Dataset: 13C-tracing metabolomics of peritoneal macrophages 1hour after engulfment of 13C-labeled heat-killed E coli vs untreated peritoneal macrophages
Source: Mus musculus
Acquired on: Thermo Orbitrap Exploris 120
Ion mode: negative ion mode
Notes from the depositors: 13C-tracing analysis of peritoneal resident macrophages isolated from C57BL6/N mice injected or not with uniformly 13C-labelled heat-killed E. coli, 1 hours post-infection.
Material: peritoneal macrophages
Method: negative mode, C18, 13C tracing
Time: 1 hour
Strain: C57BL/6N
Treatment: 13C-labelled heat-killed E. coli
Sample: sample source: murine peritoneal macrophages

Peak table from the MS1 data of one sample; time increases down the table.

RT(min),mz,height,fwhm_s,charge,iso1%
2.22,688.581,2.4e5,9,-,-
2.22,577.433,1.5e5,3,-,-
2.22,229.181,1.5e5,3,-,-
2.22,241.144,1.4e5,2,-,-
2.22,122.976,1.2e5,4,-,-
2.23,383.280,1.1e6,2,1,29
2.23,283.228,7.0e5,2,-,-
2.23,615.361,4.2e5,6,-,-
2.23,239.165,2.9e5,3,-,-
2.23,253.217,2.8e5,7,-,-
2.23,539.326,2.3e5,10,-,-
2.23,93.021,2.2e5,47,-,-
2.23,491.360,2.2e5,2,-,-
2.23,481.302,2.1e5,4,-,-
2.23,331.176,1.8e5,5,-,-
2.23,372.294,1.6e5,3,-,-
2.23,617.482,1.1e6,12,1,39
2.23,520.394,8.5e5,15,-,-
2.23,90.946,5.3e5,1,-,-
2.23,611.384,5.2e5,16,-,-
2.23,594.376,4.2e5,11,-,-
2.23,368.219,4.1e5,11,-,-
2.23,763.593,2.6e5,1,-,-
2.23,779.591,2.3e5,9,-,-
2.23,830.592,1.8e5,2,-,-
2.23,311.175,1.3e5,2,-,-
2.23,76.300,1.0e5,3,-,-
2.23,873.538,5.4e5,1,1,53
2.23,687.578,3.3e5,15,-,-
2.23,96.392,3.3e5,2,-,-
2.23,363.203,2.1e5,5,-,-
2.23,357.265,2.0e5,7,-,-
2.23,168.989,2.0e5,3,-,-
2.23,727.548,1.9e5,4,-,-
2.23,97.579,1.6e5,21,-,-
2.24,339.254,3.9e5,2,-,-
2.24,315.145,2.1e5,8,-,-
2.24,133.992,1.8e5,2,-,-
2.24,199.134,1.4e5,2,-,-
2.24,764.524,1.0e6,8,-,-
